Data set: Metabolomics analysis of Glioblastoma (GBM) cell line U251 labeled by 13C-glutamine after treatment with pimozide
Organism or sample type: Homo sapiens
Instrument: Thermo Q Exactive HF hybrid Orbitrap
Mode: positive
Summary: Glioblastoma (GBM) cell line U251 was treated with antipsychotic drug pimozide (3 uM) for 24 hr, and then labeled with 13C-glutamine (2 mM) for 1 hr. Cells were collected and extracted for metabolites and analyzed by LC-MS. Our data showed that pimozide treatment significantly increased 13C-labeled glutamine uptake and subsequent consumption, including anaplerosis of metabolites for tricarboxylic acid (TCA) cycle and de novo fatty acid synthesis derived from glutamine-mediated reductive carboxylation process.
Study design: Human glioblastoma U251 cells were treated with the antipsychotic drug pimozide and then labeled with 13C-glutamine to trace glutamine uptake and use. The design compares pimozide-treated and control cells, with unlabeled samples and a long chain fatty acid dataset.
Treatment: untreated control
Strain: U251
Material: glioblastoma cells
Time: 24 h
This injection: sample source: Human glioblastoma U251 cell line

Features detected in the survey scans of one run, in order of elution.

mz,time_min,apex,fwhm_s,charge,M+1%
542.067,1.63,8.5e5,1,-,-
134.044,1.63,8.4e5,1,-,-
231.097,1.63,8.1e5,1,-,-
233.077,1.63,7.9e5,1,-,-
246.144,1.63,7.9e5,1,-,-
145.097,1.63,7.5e5,1,-,-
73.078,1.63,7.4e5,1,-,-
144.102,1.63,6.5e5,1,-,-
163.042,1.63,6.1e5,1,-,-
178.053,1.63,1.0e6,1,-,-
251.069,1.63,9.7e5,1,-,-
63.239,1.63,5.9e5,1,-,-
300.119,1.63,5.1e5,1,-,-
203.102,1.63,4.7e5,1,-,-
131.016,1.64,4.0e5,1,-,-
160.665,1.64,1.1e6,1,-,-
744.079,1.64,1.0e6,1,-,-
64.687,1.64,9.1e5,1,-,-
62.034,1.64,7.7e5,1,-,-
77.644,1.64,5.0e5,1,-,-
61.011,1.64,4.6e5,1,-,-
77.146,1.64,4.5e5,1,-,-
162.548,1.64,3.7e5,1,-,-
299.171,1.64,3.8e5,1,-,-
79.699,1.64,3.8e5,1,-,-
291.064,1.64,3.8e5,1,-,-
76.405,1.64,1.1e6,1,-,-
288.203,1.64,9.1e5,1,-,-
77.148,1.64,8.0e5,1,-,-
102.037,1.64,4.2e5,1,-,-
125.447,1.65,5.1e5,1,-,-
162.022,1.65,6.3e5,2,-,-
156.076,1.65,7.6e5,2,-,-
643.174,1.65,4.5e5,1,-,-
64.016,1.65,4.4e5,2,-,-
76.896,1.65,4.1e5,1,-,-
334.085,1.65,3.8e5,2,-,-
362.009,1.65,3.4e5,1,-,-
306.092,1.65,9.8e5,1,-,-
659.136,1.65,8.9e5,1,-,-
74.060,1.65,7.4e5,13,-,-
333.081,1.65,4.6e5,1,-,-
290.081,1.65,4.2e5,2,-,-
255.083,1.65,4.0e5,2,-,-
80.049,1.65,3.9e5,3,-,-
357.070,1.65,1.1e6,1,-,-
233.101,1.65,7.5e5,1,-,-
224.114,1.65,6.4e5,2,-,-
368.027,1.65,5.9e5,1,-,-
193.143,1.65,5.6e5,2,-,-
243.143,1.65,5.4e5,3,-,-
90.055,1.65,5.0e5,3,-,-
117.074,1.65,4.5e5,2,-,-
74.477,1.65,3.9e5,1,-,-
79.699,1.65,3.8e5,1,-,-
86.060,1.65,3.6e5,32,-,-
122.071,1.65,3.3e5,9,-,-
123.080,1.66,7.5e5,9,-,-
60.081,1.66,6.6e5,23,-,-
391.283,1.66,5.6e5,291,-,-
88.058,1.66,5.2e5,10,-,-
328.073,1.66,4.2e5,1,-,-
266.115,1.66,4.1e5,10,-,-
243.157,1.66,4.1e5,2,-,-
174.075,1.66,4.0e5,8,-,-
94.065,1.66,3.9e5,9,-,-
373.045,1.66,3.3e5,1,-,-
96.055,1.66,2.4e5,4,-,-
202.071,1.66,2.3e5,1,-,-
200.089,1.66,2.2e5,1,-,-
374.036,1.66,1.1e6,1,1,16
246.096,1.66,7.6e5,1,-,-
113.963,1.66,5.1e5,5,-,-
171.149,1.66,4.5e5,276,-,-
379.052,1.66,2.9e5,1,-,-
184.060,1.66,2.7e5,1,-,-
88.075,1.66,2.6e5,4,-,-
280.091,1.66,2.2e5,1,-,-
681.115,1.66,2.1e5,1,-,-
210.170,1.66,1.8e5,2,-,-
108.081,1.66,1.7e5,3,-,-
390.010,1.66,1.7e5,1,-,-
172.018,1.66,1.6e5,3,-,-
215.125,1.66,1.1e6,2,1,10
444.031,1.66,6.4e5,4,-,-
508.002,1.66,6.3e5,8,-,-
212.043,1.66,6.2e5,14,-,-
175.119,1.66,4.9e5,2,-,-
84.044,1.66,4.6e5,33,-,-
203.223,1.66,3.5e5,2,-,-
197.001,1.66,3.0e5,4,-,-
76.039,1.66,2.8e5,4,-,-
97.039,1.66,2.5e5,39,-,-
110.020,1.66,2.3e5,1,-,-
185.164,1.66,2.3e5,4,-,-
450.019,1.66,2.3e5,4,-,-
529.984,1.66,2.2e5,7,-,-
101.059,1.66,1.9e5,4,-,-
431.994,1.66,1.9e5,1,-,-
147.112,1.66,1.6e5,3,-,-
262.070,1.66,1.5e5,1,-,-
92.037,1.66,1.5e5,1,-,-
173.078,1.66,6.0e5,9,-,-
146.165,1.66,3.4e5,2,-,-
523.998,1.66,2.5e5,4,-,-
147.076,1.66,2.4e5,4,-,-
172.133,1.66,2.2e5,3,-,-
135.101,1.66,2.1e5,3,-,-
172.956,1.66,1.9e5,4,-,-
83.060,1.66,1.7e5,3,-,-
178.134,1.66,1.6e5,3,-,-
157.141,1.66,1.6e5,4,-,-
229.154,1.67,6.9e5,3,-,-
114.066,1.67,3.7e5,3,-,-
126.066,1.67,2.5e5,4,-,-
133.074,1.67,2.3e5,5,-,-
99.055,1.67,2.3e5,4,-,-
88.112,1.67,2.0e5,4,-,-
169.086,1.67,1.9e5,4,-,-
466.012,1.67,1.6e5,1,-,-
193.008,1.67,3.1e5,2,-,-
61.040,1.67,1.9e5,4,-,-
137.071,1.67,1.5e5,15,-,-
111.080,1.67,1.4e5,3,-,-
290.009,1.67,7.5e5,2,1,9
311.991,1.67,2.9e5,2,-,-
126.022,1.67,2.9e5,15,-,-
213.146,1.67,2.5e5,5,-,-
82.537,1.67,2.0e5,3,-,-
82.945,1.68,4.9e5,2,-,-
142.948,1.68,4.2e5,13,-,-
96.922,1.68,2.2e5,4,-,-
151.070,1.68,2.1e5,4,-,-
158.964,1.68,1.7e5,5,-,-
183.101,1.69,2.0e5,4,-,-
90.976,1.69,9.3e5,21,-,-
164.930,1.69,2.5e5,4,-,-
124.058,1.70,6.8e5,4,-,-
421.258,1.70,1.4e5,3,-,-
406.145,1.70,1.4e5,2,-,-
69.045,1.71,4.1e5,5,-,-
226.951,1.71,1.4e5,5,-,-
247.128,1.72,2.1e5,3,-,-
239.004,1.72,2.1e5,3,-,-
258.980,1.72,5.0e5,4,-,-
218.026,1.72,1.7e5,1,-,-
96.081,1.72,1.1e6,3,-,-
97.065,1.73,4.4e5,4,-,-
79.054,1.73,2.2e5,3,-,-
115.088,1.73,1.0e6,3,-,-
200.048,1.73,2.8e5,5,-,-
341.002,1.73,2.4e5,13,-,-
238.001,1.73,1.6e5,2,-,-
252.972,1.73,2.1e5,3,-,-
106.050,1.73,2.0e5,8,-,-
210.060,1.74,1.8e5,2,-,-
219.029,1.74,7.6e5,4,-,-
399.245,1.74,1.7e5,1,-,-
241.011,1.74,9.5e5,4,1,22
118.065,1.74,3.3e5,2,-,-
74.096,1.74,3.2e5,24,-,-
262.993,1.74,2.3e5,4,-,-
441.296,1.74,2.1e5,9,-,-
377.232,1.74,1.5e5,3,-,-
316.938,1.74,1.4e5,3,-,-
240.008,1.74,2.1e5,3,-,-
90.055,1.75,3.9e5,5,-,-
194.104,1.75,3.5e5,6,-,-
256.154,1.75,1.6e5,2,-,-
217.022,1.75,1.5e5,3,-,-
160.042,1.75,1.6e5,3,-,-
69.045,1.76,4.5e5,8,-,-
208.064,1.78,2.1e5,5,-,-
144.048,1.79,2.5e5,4,-,-
90.055,1.79,2.8e5,21,-,-
476.306,1.80,1.4e5,6,1,19
432.237,1.81,3.0e5,6,-,-
415.211,1.81,1.6e5,6,1,19
135.003,1.82,3.3e5,23,-,-
432.278,1.83,2.1e5,5,1,13
82.945,1.84,3.8e5,5,-,-
131.118,1.85,2.3e5,17,-,-
70.065,1.86,3.2e5,11,-,-
388.253,1.86,2.7e5,6,-,-
74.060,1.87,4.1e5,33,-,-
69.045,1.89,4.0e5,5,-,-
157.083,1.90,3.5e5,6,-,-
344.227,1.90,3.3e5,6,1,16
88.039,1.91,1.6e5,3,-,-
282.119,1.93,4.4e5,23,-,-
84.081,1.94,4.5e5,3,-,-
134.044,1.94,1.6e5,13,-,-
300.201,1.95,4.1e5,5,-,-
291.082,1.95,2.7e5,9,1,13
214.253,1.96,1.9e5,4,1,16
146.060,1.96,1.4e5,3,-,-
129.052,1.98,9.3e5,9,1,5
256.175,2.00,3.4e5,4,1,13
239.149,2.01,6.5e5,4,1,11
325.248,2.01,2.3e5,3,1,18
